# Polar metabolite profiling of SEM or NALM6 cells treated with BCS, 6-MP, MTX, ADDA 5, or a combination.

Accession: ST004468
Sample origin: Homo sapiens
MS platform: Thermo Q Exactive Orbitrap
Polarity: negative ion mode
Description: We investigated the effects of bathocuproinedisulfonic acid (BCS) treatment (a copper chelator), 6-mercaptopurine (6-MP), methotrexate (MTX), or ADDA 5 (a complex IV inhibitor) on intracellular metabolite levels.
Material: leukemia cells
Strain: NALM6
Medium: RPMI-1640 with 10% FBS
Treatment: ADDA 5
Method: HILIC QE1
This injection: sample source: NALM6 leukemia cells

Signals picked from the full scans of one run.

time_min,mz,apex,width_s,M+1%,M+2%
11.16,233.011,9.5e5,4,-,-
11.16,255.233,7.9e5,5,17,-
11.16,245.011,7.2e5,13,-,-
11.16,134.048,7.2e5,15,-,-
11.16,320.991,7.1e5,11,9,-
11.16,409.044,6.9e5,5,19,-
11.16,155.000,6.9e5,18,-,-
11.16,304.012,6.8e5,4,-,-
11.16,201.052,6.8e5,15,-,-
11.16,366.971,6.7e5,10,17,-
11.16,336.058,6.6e5,13,-,-
11.16,170.010,6.3e5,15,-,-
11.16,154.948,5.9e5,15,-,-
11.16,299.916,5.9e5,5,23,-
11.16,278.016,5.8e5,4,-,-
11.16,137.036,5.8e5,13,-,-
11.16,288.950,5.6e5,5,-,-
11.16,296.027,5.1e5,3,-,-
11.16,286.002,5.0e5,4,-,-
11.16,235.027,5.0e5,15,-,-
11.16,382.966,5.0e5,4,18,-
11.16,200.998,4.9e5,15,-,-
11.16,200.966,4.9e5,20,-,-
11.16,197.003,4.8e5,13,-,-
11.16,226.932,4.8e5,4,-,-
11.16,277.001,4.8e5,4,-,-
11.16,212.075,4.6e5,13,-,-
11.16,288.005,4.5e5,4,-,-
11.16,588.076,4.5e5,6,20,-
11.16,221.938,4.5e5,4,-,-
11.16,273.007,4.3e5,6,-,-
11.16,179.056,4.1e5,15,-,-
11.16,177.031,4.0e5,16,-,-
11.16,364.053,3.9e5,6,-,-
11.16,185.987,3.9e5,16,-,-
11.21,220.940,3.9e6,9,-,-
11.21,307.012,3.1e6,7,-,-
11.24,204.999,6.2e6,15,-,-
11.27,105.019,3.5e6,34,-,-
11.27,306.986,2.3e6,7,15,-
11.27,335.063,1.2e6,3,-,-
11.27,313.005,1.0e6,5,8,-
11.27,335.017,9.6e5,7,16,12
11.27,126.020,8.2e5,11,-,-
11.27,255.233,8.2e5,4,-,-
11.27,122.025,8.0e5,16,-,-
11.27,172.958,6.5e5,28,-,-
11.27,366.971,6.1e5,10,-,-
11.27,210.973,5.8e5,8,-,-
11.27,169.014,5.7e5,16,-,-
11.27,505.989,5.4e5,3,-,-
11.27,409.044,4.2e5,7,-,-
11.27,293.176,4.1e5,3,24,-
11.29,106.996,2.1e6,15,-,-
11.32,235.010,1.9e6,8,8,-
11.32,116.983,9.3e5,13,-,-
11.35,96.960,1.4e6,11,-,-
11.37,124.017,1.0e6,8,-,-
11.40,142.015,6.9e5,18,-,-
11.43,129.020,4.6e6,20,6,-
11.43,123.009,2.4e6,10,7,-
11.43,125.025,1.9e6,18,6,-
11.43,101.025,1.7e6,20,-,-
11.43,186.005,1.7e6,15,-,-
11.43,80.965,1.6e6,8,-,-
11.43,99.009,1.5e6,11,-,-
11.43,87.009,1.3e6,11,-,-
11.43,88.004,1.0e6,13,-,-
11.43,96.970,1.0e6,11,-,-
11.43,129.031,1.0e6,10,-,-
11.43,155.000,9.5e5,11,-,-
11.43,117.019,9.5e5,11,-,-
11.43,75.009,9.5e5,34,-,-
11.43,76.970,6.6e5,11,-,-
11.43,85.005,6.5e5,10,-,-
11.43,166.015,6.3e5,24,18,-
11.43,95.980,5.7e5,8,-,-
11.43,85.030,5.6e5,20,-,-
11.43,161.009,5.3e5,16,-,-
11.43,83.025,5.3e5,11,-,-
11.43,188.020,4.7e5,11,-,-
11.43,74.025,4.6e5,8,-,-
11.43,86.025,4.6e5,11,-,-
11.43,100.041,4.1e5,11,-,-
11.48,177.004,4.2e5,11,-,-
11.54,306.986,1.4e6,5,-,-
11.57,94.981,6.3e6,5,-,-
11.57,207.015,3.9e6,8,-,-
11.57,163.025,2.3e6,15,-,-
11.62,106.996,6.2e6,10,-,-
11.62,123.999,3.5e6,10,-,-
11.62,306.986,2.1e6,3,12,10
11.62,482.962,1.8e6,4,13,-
11.62,335.017,1.1e6,7,16,-
11.62,270.992,8.7e5,8,-,-
11.62,257.982,6.7e5,5,-,-
11.62,310.989,4.9e5,4,-,-
11.62,255.233,4.6e5,6,-,-
11.62,382.966,4.5e5,7,-,-
11.62,313.005,4.4e5,8,-,-
11.62,504.931,4.1e5,8,-,-
11.62,172.025,4.1e5,8,-,-
11.62,251.962,4.0e5,8,19,-
11.62,582.981,3.9e5,4,25,9
11.73,175.025,3.3e6,5,-,-
11.73,147.030,1.7e6,5,-,-
11.73,138.020,1.4e6,7,-,-
11.73,165.041,1.3e6,5,-,-
11.73,105.019,9.1e5,5,-,-
11.73,110.991,8.9e5,5,-,-
11.73,123.009,7.0e5,5,-,-
11.73,136.041,6.9e5,5,-,-
11.73,338.989,6.6e5,5,7,5
11.73,125.024,5.1e5,5,-,-
11.73,110.025,5.1e5,5,-,-
11.73,122.991,4.4e5,5,-,-
11.73,172.958,4.3e5,5,-,-
11.75,394.966,6.0e6,5,14,9
11.75,257.982,5.9e5,5,-,-
11.76,306.986,1.4e6,5,-,-
11.76,169.992,1.2e6,5,-,-
11.86,147.030,1.7e6,5,-,-
11.86,110.991,1.5e6,7,-,-
11.86,122.991,6.4e5,5,-,-
11.89,257.982,1.1e6,5,12,17
11.89,245.972,8.5e5,3,11,4
11.89,138.986,7.4e5,7,-,-
11.89,168.984,5.9e5,7,-,-
11.89,481.978,4.8e5,4,11,-
11.89,229.977,4.6e5,4,7,-
11.89,364.991,4.3e5,4,21,-
11.89,255.233,4.1e5,5,-,-
11.97,257.982,8.9e5,9,-,-
11.97,364.991,4.0e5,3,-,-
11.97,197.979,4.0e5,8,-,-
12.00,105.019,1.0e6,7,-,-
12.03,94.981,3.4e6,10,-,-
12.03,175.025,2.7e6,10,7,6
12.03,191.020,2.4e6,10,-,-
12.03,147.030,2.3e6,10,4,-
12.03,129.020,2.2e6,10,7,-
12.03,306.986,1.7e6,7,-,-
12.03,216.015,1.7e6,10,-,-
12.03,88.988,1.6e6,8,-,-
12.03,110.991,1.3e6,8,-,-
12.03,145.014,1.2e6,10,8,-
12.03,108.000,1.2e6,8,-,-
12.03,335.017,1.1e6,7,17,4
12.03,458.904,1.1e6,5,17,56
12.03,136.994,1.0e6,8,-,-
12.03,172.025,9.5e5,8,-,-
12.03,111.009,9.5e5,10,5,-
12.03,108.992,9.2e5,8,-,-
12.03,165.041,8.4e5,10,7,-
12.03,80.965,7.5e5,7,-,-
12.03,139.994,7.3e5,8,-,-
12.03,125.007,7.1e5,8,-,-
12.03,110.025,6.5e5,10,-,-
12.03,101.025,6.3e5,7,-,-
12.03,99.009,6.1e5,10,-,-
12.03,88.004,6.1e5,8,-,-
12.03,125.025,6.0e5,10,-,-
12.03,152.989,5.8e5,8,-,-
12.03,115.004,5.7e5,8,-,-
12.03,129.031,5.5e5,7,-,-
12.03,75.009,5.5e5,8,-,-
12.03,135.986,5.3e5,8,-,-
12.03,96.970,5.1e5,10,-,-
12.03,89.025,4.8e5,10,-,-
12.03,123.009,4.8e5,10,-,-
12.03,197.977,4.8e5,8,-,-
12.03,319.031,4.7e5,5,21,-
12.03,117.019,4.6e5,7,-,-
12.03,382.966,4.6e5,4,-,-
12.03,87.009,4.2e5,10,-,-
12.03,163.025,4.0e5,10,-,-
12.03,366.971,3.9e5,7,22,-
12.06,128.036,2.0e6,13,-,-
12.06,169.992,1.6e6,10,7,-
12.06,127.004,1.4e6,15,6,-
12.06,182.010,1.3e6,15,12,-
12.06,138.020,1.2e6,10,6,-
12.06,136.041,7.2e5,13,9,-
12.16,315.995,5.5e5,5,-,-
12.22,394.966,6.4e6,4,15,9
12.22,306.986,1.5e6,3,15,-
12.22,335.017,9.1e5,9,-,-
12.22,255.233,4.6e5,3,19,-
12.25,129.020,2.8e6,7,-,-
12.25,147.030,2.7e6,7,-,-
12.25,105.019,1.5e6,7,-,-
12.25,111.009,1.4e6,7,-,-
12.25,80.965,1.4e6,7,-,-
12.25,101.025,1.3e6,7,-,-
12.25,315.995,1.0e6,3,12,-
12.25,129.031,1.0e6,7,-,-
12.25,88.004,9.6e5,7,-,-
12.25,87.009,9.0e5,7,-,-
12.25,75.009,8.7e5,7,-,-
12.25,89.025,8.6e5,7,-,-
